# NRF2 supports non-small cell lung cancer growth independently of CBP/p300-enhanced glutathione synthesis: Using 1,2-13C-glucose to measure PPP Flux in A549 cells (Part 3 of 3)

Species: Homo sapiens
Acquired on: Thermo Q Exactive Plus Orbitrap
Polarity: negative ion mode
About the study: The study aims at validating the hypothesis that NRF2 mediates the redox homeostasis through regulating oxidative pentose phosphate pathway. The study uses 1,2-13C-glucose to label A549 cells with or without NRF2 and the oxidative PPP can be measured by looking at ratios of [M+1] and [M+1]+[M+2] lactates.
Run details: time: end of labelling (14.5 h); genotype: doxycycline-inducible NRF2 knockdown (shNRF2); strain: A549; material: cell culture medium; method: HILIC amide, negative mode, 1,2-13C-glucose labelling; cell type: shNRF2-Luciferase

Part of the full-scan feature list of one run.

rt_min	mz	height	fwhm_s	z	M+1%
2.07	272.883	3.1e5	2	-	-
2.07	367.872	7.1e4	7	-	-
2.07	248.846	4.7e5	7	-	-
2.07	268.901	2.2e5	6	-	-
2.07	287.911	1.6e5	6	-	-
2.07	95.951	1.3e5	5	-	-
2.07	209.934	9.1e5	6	1	13
2.07	172.957	4.6e5	6	-	-
2.07	100.932	2.2e5	6	-	-
2.07	386.944	8.6e4	3	-	-
2.07	238.926	6.9e4	2	-	-
2.08	148.863	4.1e5	7	-	-
2.08	168.913	2.0e5	8	-	-
2.08	230.025	8.0e4	6	-	-
2.08	335.902	7.3e4	5	-	-
2.08	274.025	1.2e5	4	-	-
2.09	560.876	2.6e5	9	-	-
2.09	236.929	1.6e5	6	-	-
2.09	562.874	1.5e5	5	-	-
2.09	290.906	7.3e4	2	-	-
2.09	348.869	9.4e5	8	-	-
2.09	124.990	3.8e5	7	-	-
2.09	313.908	2.1e5	5	-	-
2.09	300.968	1.7e5	6	-	-
2.09	162.838	1.2e5	8	-	-
2.09	134.944	9.9e4	3	-	-
2.09	95.980	9.5e4	5	-	-
2.09	251.981	7.0e4	5	-	-
2.10	125.898	1.4e5	5	-	-
2.10	116.034	7.8e4	8	-	-
2.10	328.959	7.5e4	5	-	-
2.10	144.869	1.3e6	4	-	-
2.10	178.842	8.8e5	9	-	-
2.10	130.888	7.6e5	8	-	-
2.10	249.096	3.1e5	2	-	-
2.10	76.953	2.8e5	8	-	-
2.10	135.944	2.6e5	8	-	-
2.10	311.912	2.3e5	5	-	-
2.10	259.920	1.1e5	5	-	-
2.10	249.002	6.9e4	3	-	-
2.10	87.971	6.8e4	4	-	-
2.11	119.034	1.3e6	2	-	-
2.11	128.891	6.3e5	2	-	-
2.11	314.905	3.2e5	6	-	-
2.11	350.867	2.1e5	5	-	-
2.11	278.975	1.7e5	10	-	-
2.11	323.961	9.8e4	15	-	-
2.11	262.989	6.9e4	13	-	-
2.11	153.868	3.6e5	10	-	-
2.11	155.865	2.2e5	10	-	-
2.11	70.945	1.9e5	8	-	-
2.11	140.975	8.7e4	3	-	-
2.12	130.956	8.2e5	11	-	-
2.12	250.945	2.5e5	5	-	-
2.12	259.936	2.0e5	7	-	-
2.12	330.919	1.4e6	5	-	-
2.12	346.872	1.4e6	7	-	-
2.12	132.867	1.1e6	8	-	-
2.12	258.921	6.3e5	5	-	-
2.12	276.931	3.8e5	4	-	-
2.12	116.971	3.1e5	6	-	-
2.12	125.899	2.1e5	7	-	-
2.12	257.924	1.8e5	4	-	-
2.12	72.942	1.5e5	7	-	-
2.12	197.957	1.3e5	10	-	-
2.12	275.981	1.2e5	6	-	-
2.12	333.916	1.2e5	4	-	-
2.12	180.839	7.2e5	9	-	-
2.12	134.864	6.1e5	8	-	-
2.12	252.941	5.0e5	9	-	-
2.12	136.862	3.4e5	7	-	-
2.12	252.978	2.0e5	5	-	-
2.12	134.888	1.0e5	3	-	-
2.12	315.905	7.5e4	5	-	-
2.13	257.939	5.4e5	6	-	-
2.13	170.910	1.2e5	7	-	-
2.13	251.945	1.2e5	9	-	-
2.13	174.953	8.3e4	6	-	-
2.13	245.043	7.1e4	6	-	-
2.13	260.918	7.0e4	3	-	-
2.13	334.913	6.8e4	4	-	-
2.13	158.938	1.2e6	5	-	-
2.13	312.908	8.0e5	6	-	-
2.13	178.839	5.3e5	9	-	-
2.13	329.922	3.5e5	4	-	-
2.13	234.931	1.1e5	6	-	-
2.13	275.935	1.1e5	4	-	-
2.14	144.869	1.3e6	3	-	-
2.14	332.916	6.1e5	5	-	-
2.14	198.953	4.7e5	9	-	-
2.14	331.919	3.5e5	4	-	-
2.14	175.000	3.4e5	12	-	-
2.14	222.990	8.6e4	5	-	-
2.14	156.944	8.6e4	5	-	-
2.14	120.055	7.5e4	3	-	-
2.14	123.901	5.6e5	12	-	-
2.14	250.981	5.2e5	6	-	-
2.14	471.943	3.5e5	8	-	-
2.14	154.946	1.5e5	6	-	-
2.14	182.836	1.4e5	9	-	-
2.14	112.895	1.0e5	7	-	-
2.15	146.866	1.3e6	7	-	-
2.15	176.842	1.3e6	9	-	-
2.15	108.901	6.1e5	8	-	-
2.15	110.898	4.7e5	7	-	-
2.15	132.885	2.9e5	8	-	-
2.15	125.899	2.1e5	2	-	-
2.15	336.898	2.0e5	6	-	-
2.15	385.228	1.0e5	8	-	-
2.15	194.955	8.8e4	9	-	-
2.15	289.908	8.5e4	6	-	-
2.15	286.912	1.2e6	6	-	-
2.15	128.891	7.6e5	3	1	15
2.15	232.924	5.1e5	6	-	-
2.15	288.909	5.0e5	2	-	-
2.15	211.931	3.5e5	6	-	-
2.15	60.017	3.3e5	3	-	-
2.15	212.928	2.7e5	6	-	-
2.15	235.953	2.3e5	2	-	-
2.15	349.251	2.2e5	20	-	-
2.15	364.889	1.3e5	1	-	-
2.15	160.841	1.2e5	8	-	-
2.15	66.008	1.0e5	13	-	-
2.15	234.921	9.8e4	2	-	-
2.15	233.924	9.4e4	6	-	-
2.15	127.896	8.8e4	11	-	-
2.15	270.898	8.6e4	6	-	-
2.15	273.883	7.3e4	1	-	-
2.15	272.883	2.9e5	1	-	-
2.15	137.939	1.3e5	6	-	-
2.15	131.889	1.1e5	2	-	-
2.15	60.001	6.8e4	1	-	-
2.16	130.991	7.9e5	1	-	-
2.16	96.921	5.8e5	8	-	-
2.16	249.100	4.6e5	4	-	-
2.16	192.958	2.5e5	10	-	-
2.16	78.950	2.1e5	8	-	-
2.16	342.078	1.6e5	2	-	-
2.16	60.031	1.4e5	4	-	-
2.16	202.828	1.1e5	3	-	-
2.16	442.142	8.5e4	4	-	-
2.16	119.034	1.4e6	5	-	-
2.16	305.010	6.6e5	5	-	-
2.16	103.972	6.4e5	2	-	-
2.16	105.969	2.4e5	2	-	-
2.16	277.033	1.6e5	4	-	-
2.16	134.899	1.5e5	7	-	-
2.16	134.944	1.5e5	4	-	-
2.16	150.886	1.4e5	3	-	-
2.16	159.029	1.3e5	4	-	-
2.16	253.941	1.0e5	1	-	-
2.16	257.239	8.5e4	11	-	-
2.16	270.798	7.2e4	2	-	-
2.16	264.781	6.9e4	2	-	-
2.17	135.970	1.1e6	11	-	-
2.17	173.003	8.4e5	12	1	6
2.17	171.831	7.6e5	14	-	-
2.17	160.934	6.4e5	2	-	-
2.17	174.963	4.9e5	2	-	-
2.17	134.895	4.3e5	4	1	10
2.17	132.953	3.6e5	11	-	-
2.17	156.042	2.5e5	2	-	-
2.17	238.913	2.4e5	2	-	-
2.17	254.938	2.1e5	9	-	-
2.17	138.889	2.1e5	9	-	-
2.17	125.899	1.5e5	4	-	-
2.17	280.938	1.4e5	2	-	-
2.17	400.101	1.2e5	4	-	-
2.17	204.825	1.2e5	2	-	-
2.17	105.988	1.1e5	11	-	-
2.17	158.039	9.2e4	2	-	-
2.17	284.775	9.1e4	3	-	-
2.17	279.960	8.1e4	1	-	-
2.17	469.141	7.4e4	3	-	-
2.17	199.953	6.9e4	7	-	-
2.17	161.935	6.8e4	2	-	-
2.17	406.987	6.8e4	2	-	-
2.17	155.910	1.5e6	2	1	14
2.17	310.036	6.3e5	3	1	20
2.17	276.978	4.2e5	10	-	-
2.17	275.036	3.7e5	4	-	-
2.17	159.904	2.9e5	3	-	-
2.17	164.839	2.6e5	2	-	-
2.17	243.027	2.3e5	8	-	-
2.17	321.023	2.2e5	9	-	-
2.17	112.014	2.2e5	12	-	-
2.17	186.924	1.8e5	2	-	-
2.17	137.985	1.4e5	2	-	-
2.17	173.967	1.3e5	2	-	-
2.17	144.040	1.2e5	3	-	-
2.17	161.841	1.2e5	4	-	-
2.17	195.077	1.2e5	3	-	-
2.17	166.983	1.2e5	10	-	-
2.17	267.054	8.5e4	2	-	-
2.17	219.054	8.0e4	4	-	-
2.17	214.027	7.8e4	2	-	-
2.17	265.038	7.5e4	2	-	-
2.17	329.064	7.4e4	4	-	-
2.17	277.007	7.3e4	3	-	-
2.17	199.000	7.0e4	4	-	-
2.18	190.036	8.3e5	3	-	-
2.18	119.946	7.3e5	7	-	-
2.18	134.046	7.3e5	2	-	-
2.18	258.046	3.1e5	2	-	-
2.18	181.061	2.7e5	2	-	-
2.18	300.067	2.6e5	2	-	-
2.18	121.943	2.6e5	7	-	-
2.18	301.051	2.5e5	3	-	-
2.18	271.041	2.3e5	4	-	-
2.18	243.046	2.1e5	7	-	-
2.18	293.176	2.1e5	4	-	-
2.18	241.030	1.9e5	12	-	-
2.18	187.046	1.9e5	3	-	-
2.18	357.239	1.7e5	1	-	-
2.18	327.067	1.5e5	3	-	-
2.18	316.890	1.5e5	4	-	-
2.18	373.102	1.4e5	2	-	-
2.18	268.801	1.3e5	3	-	-
2.18	192.033	1.3e5	4	-	-
2.18	277.096	1.3e5	2	-	-
2.18	170.023	1.2e5	2	-	-
2.18	329.152	1.2e5	2	-	-
2.18	262.784	1.0e5	3	-	-
2.18	127.947	9.2e4	3	-	-
2.18	242.103	8.9e4	3	-	-
2.18	180.057	8.8e4	2	-	-
2.18	273.038	8.7e4	3	-	-
2.18	168.066	8.5e4	5	-	-
2.18	201.076	8.5e4	4	-	-
2.18	303.997	8.3e4	2	-	-
2.18	283.082	8.2e4	1	-	-
2.18	127.025	8.0e4	2	-	-
2.18	357.078	7.6e4	4	-	-
2.18	309.101	7.4e4	3	-	-
2.18	192.077	7.0e4	4	-	-
2.18	128.045	6.8e4	14	-	-
2.18	178.050	4.3e5	4	-	-
2.18	122.975	3.0e5	2	-	-
2.18	245.034	1.7e5	2	-	-
2.18	166.022	1.6e5	7	-	-
2.18	259.050	1.6e5	2	-	-
2.18	217.011	1.5e5	6	-	-
2.18	273.056	1.4e5	10	-	-
2.18	187.060	1.1e5	3	-	-
2.18	241.050	9.7e4	3	-	-
2.18	137.009	9.4e4	4	-	-
2.18	328.062	9.1e4	2	-	-
2.18	393.216	8.5e4	1	-	-
2.18	295.085	8.4e4	6	-	-
2.18	420.235	7.5e4	2	-	-
2.18	230.025	7.5e4	1	-	-
2.19	116.933	2.4e5	24	-	-
2.19	140.985	2.0e5	3	-	-
2.19	173.045	1.4e5	4	-	-
2.19	186.076	7.2e4	4	-	-
2.19	135.030	6.9e4	4	-	-
2.19	266.804	6.8e4	3	-	-
2.19	191.049	1.6e5	2	-	-
2.19	196.902	1.4e5	5	-	-
2.19	165.066	8.8e4	7	-	-
2.19	208.072	8.1e4	4	-	-
2.19	265.148	7.0e4	8	-	-
2.19	98.023	1.2e6	4	-	-
2.19	236.953	5.0e5	4	-	-
2.19	248.846	4.5e5	4	-	-
2.19	257.819	1.4e5	2	-	-
2.19	255.822	1.3e5	2	-	-
2.19	225.926	1.2e5	3	-	-
2.19	362.980	9.2e4	4	-	-
2.19	157.993	7.0e4	8	-	-
2.19	201.112	6.8e4	5	-	-
2.20	213.879	1.6e5	2	-	-
2.20	243.160	1.4e5	7	-	-
2.20	161.913	1.3e5	6	-	-
2.21	248.948	1.1e5	12	-	-
2.21	137.023	7.2e4	8	-	-
2.21	129.990	1.4e5	11	-	-
2.21	325.311	8.0e4	15	-	-
2.22	249.100	4.5e5	5	-	-
2.22	169.876	2.8e5	3	-	-
2.23	68.013	1.4e5	12	-	-
2.23	249.002	8.2e4	3	-	-
2.24	196.852	1.0e5	6	-	-
2.25	134.893	1.6e6	3	-	-
2.25	135.970	9.2e5	3	1	4
2.25	169.876	2.6e5	4	-	-
2.25	62.243	2.4e5	39	-	-
2.25	140.985	2.6e5	9	-	-
2.25	194.855	8.2e4	6	-	-
2.26	351.221	9.2e4	10	-	-
2.26	390.847	8.1e4	7	-	-
2.26	392.846	7.9e4	10	-	-
2.26	337.236	7.2e4	11	-	-
2.26	124.000	2.0e5	8	-	-
2.26	383.881	1.9e5	19	-	-
2.26	248.952	1.5e5	28	-	-
2.26	346.260	9.8e4	20	-	-
2.27	60.019	1.9e5	1	-	-
2.28	248.846	4.3e5	5	-	-
2.28	159.914	7.1e4	16	-	-
2.28	146.907	1.6e5	4	-	-
2.28	223.019	1.2e5	11	-	-
2.28	120.055	7.4e4	4	-	-
2.29	125.899	1.4e5	1	-	-
2.29	98.023	1.4e6	7	-	-
2.29	135.970	9.7e5	4	-	-
2.29	337.906	4.6e5	38	-	-
2.29	339.904	2.4e5	22	-	-
2.29	101.034	1.3e5	10	-	-
2.29	222.968	1.2e5	12	-	-
2.29	294.982	7.8e4	12	-	-
2.30	134.893	9.3e5	6	-	-
2.31	266.078	7.7e4	8	-	-
2.31	245.034	7.1e4	8	-	-
2.32	249.100	4.4e5	5	-	-
2.32	248.998	8.4e4	15	-	-
2.32	125.899	1.1e5	2	-	-
2.32	82.040	1.0e5	24	-	-
2.33	136.025	7.2e4	14	-	-
2.33	381.881	2.4e5	19	-	-
2.33	253.074	9.3e4	14	-	-
2.33	281.983	7.6e4	5	-	-
2.34	100.030	1.4e5	20	-	-
2.34	127.050	1.1e5	13	-	-
2.34	105.045	7.5e4	25	-	-
2.35	112.984	6.3e5	29	-	-
2.35	248.846	4.0e5	5	-	-
2.35	240.036	1.1e5	13	-	-
2.36	122.035	8.5e4	17	-	-
2.36	130.991	1.1e6	2	-	-
2.36	251.059	7.2e4	31	-	-
2.36	216.981	2.4e5	4	-	-
2.36	125.899	1.1e5	3	-	-
2.37	112.050	4.9e5	5	1	6
2.38	98.023	1.3e6	4	-	-
2.39	249.002	7.3e4	5	-	-
2.39	249.100	4.0e5	5	-	-
2.39	125.899	9.6e4	1	-	-
2.39	222.090	9.0e4	5	-	-
2.40	101.023	3.8e5	2	-	-
2.40	98.023	1.2e6	4	-	-
2.40	143.063	1.0e5	3	-	-
2.42	101.023	6.6e5	1	-	-
2.43	116.024	1.4e5	4	-	-
2.44	134.894	3.8e5	3	-	-
2.44	136.990	1.6e5	11	-	-
2.44	130.991	1.1e6	5	-	-
2.45	116.971	1.2e5	7	-	-
2.45	354.086	9.9e4	20	-	-
2.45	200.998	7.4e4	7	-	-
2.46	328.071	1.2e5	11	-	-
2.46	125.899	1.0e5	5	-	-
2.47	130.991	1.1e6	2	-	-
2.47	135.019	1.5e5	12	-	-
2.47	173.045	9.4e4	4	-	-
2.48	248.845	3.3e5	9	-	-
2.49	146.907	1.8e5	4	-	-
2.49	102.026	9.4e4	5	-	-
2.49	226.083	1.5e5	4	-	-
2.49	209.948	1.3e5	2	-	-
2.51	101.023	1.6e6	6	1	2
2.51	119.016	1.0e6	2	-	-
2.51	98.023	9.6e5	15	-	-
2.52	187.060	2.4e5	4	-	-
2.52	91.029	7.0e5	15	-	-
2.52	147.011	1.0e5	11	-	-
2.53	123.055	2.9e5	41	-	-
2.53	96.008	1.1e5	8	-	-
2.53	125.899	9.9e4	4	-	-
2.53	249.100	3.4e5	7	-	-
2.53	169.876	2.8e5	19	-	-
2.53	288.909	1.2e5	28	-	-
2.54	130.991	1.2e6	4	-	-
2.54	286.912	3.0e5	29	-	-
2.54	153.030	1.3e5	25	-	-
2.54	252.978	8.1e4	2	-	-
2.55	95.980	7.1e4	4	-	-
2.56	135.970	8.2e5	2	-	-
2.56	248.849	2.1e5	2	-	-
2.57	454.080	2.4e5	4	-	-
2.57	357.061	2.0e5	3	-	-
2.57	418.104	1.2e5	3	-	-
2.57	220.032	1.1e5	4	-	-
2.57	173.081	9.3e4	5	-	-
2.57	481.099	3.4e5	4	1	14
2.57	114.030	9.0e4	4	-	-
2.57	178.026	7.0e4	3	-	-
2.58	130.991	9.4e5	6	-	-
2.58	157.036	8.9e5	4	1	4
2.58	125.899	1.1e5	3	-	-
2.58	456.077	9.9e4	4	-	-
2.58	116.024	1.9e5	19	-	-
2.58	141.091	8.8e4	16	-	-
2.59	135.970	7.9e5	4	-	-
2.59	229.144	6.8e4	5	-	-
2.60	242.043	4.0e5	22	-	-
2.60	217.020	1.7e5	4	-	-
2.60	126.904	1.8e5	64	-	-
2.60	173.045	1.1e5	3	-	-
2.61	179.046	1.0e5	4	-	-
